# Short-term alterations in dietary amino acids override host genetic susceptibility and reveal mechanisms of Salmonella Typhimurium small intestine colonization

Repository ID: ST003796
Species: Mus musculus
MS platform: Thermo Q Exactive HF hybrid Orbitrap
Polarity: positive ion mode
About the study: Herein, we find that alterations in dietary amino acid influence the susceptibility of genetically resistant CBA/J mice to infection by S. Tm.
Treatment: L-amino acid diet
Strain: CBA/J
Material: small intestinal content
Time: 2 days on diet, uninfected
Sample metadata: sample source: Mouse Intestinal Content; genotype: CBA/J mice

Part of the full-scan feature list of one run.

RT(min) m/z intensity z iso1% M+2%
6.66 248.1492 7.3e5 - - -
6.67 92.0372 4.8e5 - - -
6.67 610.2874 4.4e5 1 24 -
6.67 383.1447 3.5e5 - - -
6.68 294.1466 8.4e5 - - -
6.68 257.1494 7.5e5 1 15 -
6.68 347.0659 4.9e5 - - -
6.68 494.8114 4.2e5 - - -
6.69 175.1077 8.9e5 - - -
6.69 294.1656 7.8e5 - - -
6.69 338.1918 5.5e5 1 18 -
6.69 616.3662 6.7e5 1 30 9
6.69 724.3509 5.3e5 1 32 -
6.69 328.1864 3.8e5 1 19 -
6.70 609.2839 1.7e6 - - -
6.70 638.3481 3.5e5 1 30 -
6.70 353.1793 6.9e5 1 21 -
6.70 207.1241 6.0e5 1 10 -
6.70 197.0897 3.8e5 - - -
6.70 495.2923 3.8e5 2 57 -
6.70 586.2539 3.1e5 - - -
6.71 175.1078 1.1e6 - - -
6.72 189.1234 1.6e6 - - -
6.72 141.0659 8.8e5 - - -
6.72 331.1974 3.7e5 1 24 -
6.72 631.2658 3.4e5 - - -
6.73 230.0958 9.8e5 1 12 -
6.73 334.1395 7.3e5 - - -
6.73 175.1078 1.4e6 - - -
6.73 302.1207 4.3e5 1 15 -
6.73 425.1916 3.1e5 1 26 -
6.73 338.1183 4.2e5 - - -
6.73 277.0893 3.3e5 - - -
6.74 551.2822 8.3e5 - - -
6.74 769.3544 3.5e5 1 37 -
6.76 731.3540 2.5e6 1 41 -
6.76 334.0929 4.3e5 1 17 -
6.77 143.0816 3.4e5 - - -
6.77 205.0819 3.9e5 1 10 -
6.79 284.1603 7.4e5 - - -
6.80 127.0501 5.0e5 - - -
6.80 517.1130 3.9e5 1 17 -
6.80 338.0867 8.4e5 1 19 -
6.80 294.1462 8.2e5 1 14 -
6.80 236.1491 8.1e5 1 14 -
6.80 148.0426 7.7e5 - - -
6.80 214.1267 6.1e5 - - -
6.80 290.1708 3.3e5 - - -
6.80 327.1296 3.0e5 - - -
6.82 494.8112 3.8e5 - - -
6.83 559.3083 6.1e5 1 26 -
6.84 294.1642 5.1e5 - - -
6.84 323.0033 6.9e5 - - -
6.84 223.9657 3.4e5 - - -
6.85 620.9629 5.2e5 - - -
6.85 625.9184 3.9e5 1 15 -
6.85 202.9831 3.0e5 - - -
6.86 219.0103 1.7e6 - - -
6.86 120.0113 1.1e6 1 3 -
6.86 176.0917 6.8e5 1 11 -
6.86 294.1447 5.9e5 - - -
6.87 212.1029 2.4e6 1 10 -
6.87 102.1278 4.6e5 - - -
6.87 122.0269 3.7e5 - - -
6.87 315.1659 8.4e5 - - -
6.87 616.8185 8.3e5 2 63 -
6.89 294.1654 3.9e5 - - -
6.89 276.0900 3.7e5 1 14 -
6.90 260.1604 7.1e5 1 13 -
6.90 318.1657 3.8e5 - - -
6.91 530.2818 3.7e5 1 26 -
6.91 635.2766 3.7e5 1 29 -
6.91 279.1549 1.1e6 1 13 -
6.91 190.0975 4.1e5 - - -
6.92 342.1294 3.1e6 1 15 -
6.92 240.0358 7.2e5 1 10 11
6.92 317.1817 3.2e5 1 17 -
6.92 146.0812 3.6e5 - - -
6.93 258.1084 5.0e5 - - -
6.94 458.3082 6.0e5 - - -
6.94 364.1111 3.9e5 1 15 -
6.94 316.1365 2.1e6 1 14 -
6.94 229.1183 8.5e5 1 11 -
6.94 322.2123 4.5e5 1 19 -
6.94 687.3819 3.4e5 1 41 8
6.94 239.1025 5.5e5 1 14 -
6.95 510.3034 2.6e6 1 22 4
6.95 373.2807 7.7e5 - - -
6.96 246.1448 3.4e6 1 11 -
6.96 277.0893 1.4e6 1 10 -
6.96 228.1343 3.4e5 1 18 -
6.96 350.1208 7.1e5 1 17 -
6.96 581.3403 5.0e5 - - -
6.96 126.1025 3.1e5 - - -
6.97 268.1267 6.5e5 1 10 -
6.98 301.1505 1.4e6 1 14 -
6.99 377.2140 3.3e5 1 20 -
6.99 247.1288 2.0e6 1 12 -
7.01 217.1296 2.2e6 1 10 25
7.01 133.0737 1.5e6 - - -
7.01 317.1607 3.7e5 - - -
7.02 253.1658 1.7e6 - - -
7.02 290.1709 8.8e5 1 16 -
7.02 114.0661 5.7e5 - - -
7.02 126.1026 2.2e6 - - -
7.02 133.0738 1.6e6 - - -
7.03 154.0587 1.2e6 - - -
7.03 432.2199 4.1e5 1 20 -
7.03 109.0760 3.7e5 - - -
7.03 136.0482 6.5e5 - - -
7.03 92.0372 5.0e5 - - -
7.03 423.2711 4.9e5 1 28 -
7.03 367.2048 4.6e5 - - -
7.03 285.1280 3.2e5 - - -
7.03 131.6931 3.0e5 - - -
7.04 90.0553 1.7e6 - - -
7.04 114.0662 6.4e5 - - -
7.06 205.1184 7.6e5 - - -
7.06 375.1872 5.2e5 1 20 -
7.07 443.1804 8.6e5 - - -
7.07 245.0744 6.1e5 - - -
7.07 281.1131 1.3e6 1 14 -
7.07 509.2759 6.4e5 1 30 -
7.08 118.0862 8.5e5 - - -
7.08 411.2084 1.5e6 1 16 2
7.08 198.1238 4.7e5 - - -
7.09 261.1558 3.9e5 - - -
7.09 409.1927 3.0e5 1 18 -
7.10 118.0862 8.3e5 - - -
7.10 387.2712 3.5e5 - - -
7.10 232.1292 1.4e6 1 11 -
7.10 215.1027 5.6e5 1 13 -
7.11 569.4021 3.4e5 1 34 -
7.12 534.8059 1.4e6 2 47 -
7.12 550.2507 5.7e5 1 31 -
7.12 276.1554 5.3e5 - - -
7.12 279.1550 4.9e5 - - -
7.12 280.1477 3.9e5 - - -
7.12 335.0962 3.5e5 1 18 -
7.12 632.3764 2.2e6 1 34 -
7.12 254.1110 6.7e5 1 12 -
7.12 350.1208 6.3e5 1 17 -
7.12 132.0656 3.1e5 - - -
7.13 294.1004 2.8e6 - - -
7.13 334.0929 3.1e6 - - -
7.13 726.3641 8.2e5 1 40 11
7.13 276.0899 3.8e5 - - -
7.14 467.2500 2.4e6 1 24 -
7.14 704.3822 1.1e6 1 35 9
7.14 280.1479 5.6e5 - - -
7.14 556.1551 4.0e5 - - -
7.14 187.1078 3.4e5 - - -
7.14 269.1245 3.2e5 - - -
7.15 280.1298 6.2e5 - - -
7.16 342.1657 1.4e6 1 16 -
7.16 295.1039 3.6e5 - - -
7.16 118.0610 3.5e5 - - -
7.16 401.3121 1.2e6 - - -
7.16 311.1236 4.4e5 - - -
7.18 342.1561 1.2e6 1 18 -
7.18 280.1304 7.6e5 - - -
7.19 212.1030 7.4e5 1 11 -
7.19 260.1128 2.1e6 - - -
7.19 259.0925 6.3e5 - - -
7.19 430.3023 3.7e5 - - -
7.19 259.0053 3.2e5 - - -
7.19 658.3767 3.9e5 1 30 -
7.20 658.4242 1.1e6 1 32 -
7.20 373.2806 3.9e5 1 19 -
7.20 297.1557 6.7e5 1 15 -
7.21 640.4389 1.8e6 1 36 6
7.21 303.1450 1.5e6 - - -
7.21 280.1476 6.3e5 - - -
7.21 324.1764 5.0e5 - - -
7.21 294.1449 3.2e5 - - -
7.23 260.1129 3.3e6 - - -
7.23 449.2239 5.3e5 1 22 -
7.23 269.1131 3.1e5 - - -
7.23 348.1763 5.5e5 - - -
7.24 280.1301 8.8e5 - - -
7.25 330.1658 3.0e5 1 14 -
7.26 288.1551 4.3e5 - - -
7.26 189.1234 2.1e6 1 10 -
7.26 132.0768 1.3e6 - - -
7.27 173.0921 1.7e6 - - -
7.27 203.1139 5.8e5 1 10 -
7.27 90.0553 4.4e5 - - -
7.27 470.3336 1.2e6 1 27 3
7.27 401.2869 8.9e5 - - -
7.27 884.9354 3.1e5 2 116 -
7.28 244.1180 1.0e6 - - -
7.28 391.2185 3.3e5 - - -
7.28 260.1604 3.1e5 1 13 -
7.29 173.0922 1.7e6 1 8 -
7.29 494.8116 4.0e5 - - -
7.29 217.1183 2.0e6 - - -
7.29 320.1814 3.5e5 - - -
7.30 437.2393 4.4e5 1 30 -
7.30 188.0918 4.4e5 - - -
7.31 413.2026 6.6e5 - - -
7.31 359.2650 9.6e5 1 18 -
7.31 722.3350 3.6e5 1 34 -
7.32 366.1158 3.5e5 - - -
7.32 588.3299 3.3e5 2 58 -
7.32 216.1231 9.8e5 - - -
7.32 518.2951 7.6e5 2 48 -
7.33 244.1292 3.1e5 - - -
7.33 281.1354 3.0e5 - - -
7.33 587.8283 4.7e5 1 40 -
7.33 244.1179 1.1e6 1 16 -
7.33 318.0948 4.2e5 - - -
7.34 282.1427 1.4e6 - - -
7.34 587.4124 6.4e5 - - -
7.34 216.1230 8.9e5 - - -
7.35 280.1480 7.5e5 - - -
7.36 70.0332 7.2e5 - - -
7.36 278.1141 4.5e5 - - -
7.36 347.1922 4.3e5 1 22 -
7.36 161.0921 8.4e5 - - -
7.37 333.0502 4.4e5 - - -
7.38 70.0332 7.1e5 - - -
7.38 278.1147 4.8e5 - - -
7.38 242.1022 3.9e5 - - -
7.38 448.1424 4.6e5 - - -
7.39 278.1322 5.6e5 - - -
7.39 278.1305 4.3e5 - - -
7.40 102.0550 9.2e5 - - -
7.40 264.1324 4.0e5 - - -
7.40 233.1132 7.0e5 1 13 -
7.40 531.2772 3.1e5 1 28 -
7.40 283.1398 1.2e6 1 14 -
7.40 74.0600 1.1e6 1 6 -
7.40 234.1336 7.6e5 - - -
7.40 304.1502 6.3e5 1 16 -
7.41 344.1338 1.6e6 - - -
7.41 581.2528 1.4e6 1 34 -
7.42 292.2018 1.1e6 1 22 -
7.43 102.0550 1.4e6 1 5 -
7.43 74.0600 1.3e6 - - -
7.43 278.1143 8.4e5 - - -
7.43 118.0861 8.7e5 - - -
7.44 966.0872 1.6e6 2 113 -
7.44 977.0781 8.0e5 2 103 -
7.44 426.1602 3.8e5 - - -
7.44 205.1184 3.7e5 - - -
7.44 245.1132 5.4e5 1 13 -
7.44 216.1231 1.0e6 - - -
7.44 333.1766 5.6e5 1 23 -
7.45 279.1009 9.0e5 - - -
7.45 374.2840 4.8e5 - - -
7.45 175.0714 3.5e5 - - -
7.45 303.1186 4.2e5 - - -
7.46 266.1598 1.3e6 1 15 -
7.46 148.0427 3.2e5 - - -
7.47 599.1950 3.3e5 - - -
7.47 373.2807 2.2e6 - - -
7.47 249.6736 1.5e6 2 23 -
7.47 112.0504 1.0e6 - - -
7.47 322.0797 1.4e6 - - -
7.47 278.1147 9.9e5 - - -
7.47 601.2103 4.8e5 1 23 -
7.48 280.1281 1.6e6 - - -
7.48 344.0616 4.1e5 - - -
7.48 128.0705 3.3e5 - - -
7.48 277.1395 3.6e5 - - -
7.49 261.1162 2.4e6 1 6 -
7.49 503.2611 3.0e5 1 26 -
7.50 334.1608 3.3e5 1 24 -
7.51 280.1317 1.1e6 - - -
7.51 580.2405 5.6e5 - - -
7.51 710.3721 3.4e5 1 46 -
7.51 350.1015 3.2e5 - - -
7.52 70.0333 4.5e5 - - -
7.52 311.1322 3.0e5 - - -
7.52 76.0394 1.8e6 - - -
7.53 280.1482 4.6e5 - - -
7.53 579.2371 2.3e6 - - -
7.53 375.1873 3.7e5 1 22 -
7.54 310.1396 4.4e5 - - -
7.54 278.1351 3.6e5 - - -
7.54 710.8740 3.2e5 - - -
7.54 246.1449 4.1e5 1 12 -
7.55 401.2870 1.8e6 1 21 -
7.56 347.1923 4.7e5 1 13 -
7.56 750.3775 5.0e5 2 82 -
7.57 242.1022 6.0e5 - - -
7.58 311.1236 1.5e6 1 18 -
7.59 278.1145 9.0e5 - - -
7.60 301.1506 3.3e5 1 16 -
7.62 233.1132 3.9e5 - - -
7.63 416.2865 1.9e6 1 22 3
7.63 269.1607 1.5e6 1 14 -
7.63 191.1026 9.5e5 - - -
7.63 218.1248 3.3e6 - - -
7.65 453.2817 5.8e5 1 19 -
7.66 362.0857 1.2e6 1 14 -
7.66 266.1598 1.1e6 1 14 -
7.66 644.1818 3.7e5 1 26 -
7.66 518.8055 3.1e5 2 51 -
7.66 152.0567 3.0e5 - - -
7.67 361.1715 4.5e5 1 18 -
7.67 559.3812 4.4e5 - - -
7.68 374.1820 1.4e6 - - -
7.69 278.1143 8.3e5 - - -
7.69 629.3250 3.6e5 - - -
7.70 370.1971 6.8e5 - - -
7.71 393.2493 4.2e5 - - -
7.71 375.1859 3.5e5 - - -
7.71 232.1180 1.9e6 - - -
7.71 265.0852 5.7e5 1 12 -
7.72 373.2807 1.7e6 1 19 -
7.72 258.1101 4.6e5 1 13 -
7.72 247.1401 1.9e6 1 11 -
7.72 316.0792 4.2e5 - - -
7.72 359.2398 2.5e6 1 15 1
7.72 116.0705 5.0e5 - - -
7.73 367.1498 1.3e6 1 20 -
7.73 206.1023 4.1e5 - - -
7.74 578.2248 1.7e6 1 19 -
7.74 301.1086 8.8e5 - - -
7.75 494.8114 4.0e5 - - -
7.75 780.3882 3.1e5 1 50 -
7.76 286.1507 6.0e5 1 16 -
7.76 391.2371 3.1e5 1 23 -
7.76 227.1025 3.2e5 - - -
7.77 252.1441 8.8e5 1 12 -
7.77 297.1079 6.1e5 1 15 -
7.77 816.4819 3.1e5 1 43 16
7.78 267.1338 6.0e5 1 15 -
7.78 173.0921 3.6e5 - - -
7.79 147.0764 2.3e6 - - -
7.79 278.1145 7.5e5 - - -
7.79 130.0499 3.1e6 - - -
7.79 203.1026 1.0e6 - - -
7.79 494.8114 3.4e5 - - -
7.80 266.1862 6.8e5 1 17 -
7.80 362.1554 5.4e5 1 18 -
7.80 705.4290 3.1e5 1 47 12
7.81 322.1607 6.8e5 - - -
7.81 434.1266 3.4e5 - - -
7.81 278.1144 8.3e5 1 8 -
7.81 278.1161 6.5e5 1 10 -
7.81 737.3501 3.2e5 2 55 -
7.82 166.0533 1.3e6 - - -
7.82 390.1980 4.9e5 1 18 -
7.82 154.1087 3.3e5 - - -
7.83 614.3868 6.8e5 1 32 -
7.83 602.2777 4.7e5 1 28 -
7.83 736.8487 4.3e5 - - -
7.83 278.1351 3.7e5 - - -
7.83 203.1026 2.5e6 1 9 -
7.83 166.0533 1.3e6 1 6 7
7.84 278.1323 8.1e5 - - -
7.84 326.1820 7.7e5 - - -
7.84 809.4872 5.0e5 2 68 -
7.84 279.1205 3.5e5 - - -
7.85 547.2721 4.8e5 1 21 -
7.85 169.0583 1.1e6 1 7 -
7.85 201.0869 6.8e5 - - -
7.86 219.0975 7.5e5 - - -
7.86 689.4091 5.2e5 1 19 -
7.86 101.0710 4.3e5 - - -
7.87 267.1086 8.8e5 1 10 -
7.87 319.1610 3.6e5 - - -
7.87 642.2513 8.1e5 1 32 -
7.87 344.7065 3.1e5 - - -
7.88 359.2649 2.0e6 1 18 -
7.88 688.4057 1.4e6 - - -
7.88 682.3513 8.0e5 1 35 -
7.88 558.8237 4.0e5 2 57 -
7.88 106.0498 7.4e5 - - -
7.88 406.1752 3.1e5 - - -
7.89 556.8026 3.2e5 - - -
7.89 341.6793 6.4e5 2 36 -
7.89 245.1324 3.5e5 - - -
7.90 289.1503 1.3e6 - - -
7.90 156.1496 1.0e6 1 11 -
7.90 313.1142 3.7e5 - - -
7.90 322.1871 9.7e5 - - -
7.90 206.1023 9.9e5 - - -
7.90 546.2879 7.9e5 1 25 -
7.90 170.0423 3.3e5 - - -
7.91 106.0498 3.3e6 - - -
7.91 244.1291 3.3e6 - - -
7.91 149.0638 3.0e6 1 3 -
7.91 290.1344 9.1e5 1 14 -
7.92 390.1867 1.0e6 1 18 -
7.92 595.3559 9.1e5 1 33 -
7.92 416.2864 8.9e5 1 23 -
7.92 370.2082 6.8e5 - - -
7.92 230.1135 6.5e5 1 14 -
7.92 387.2710 5.2e5 1 24 -
7.92 218.1247 4.0e5 - - -
7.92 190.1186 3.2e5 - - -
7.92 568.2699 3.2e5 1 26 -
7.92 149.0641 2.2e6 1 4 -
7.92 672.3346 3.8e5 - - -
7.92 416.1925 3.8e5 - - -
7.92 342.1558 3.8e5 - - -
7.93 248.1127 4.5e5 - - -
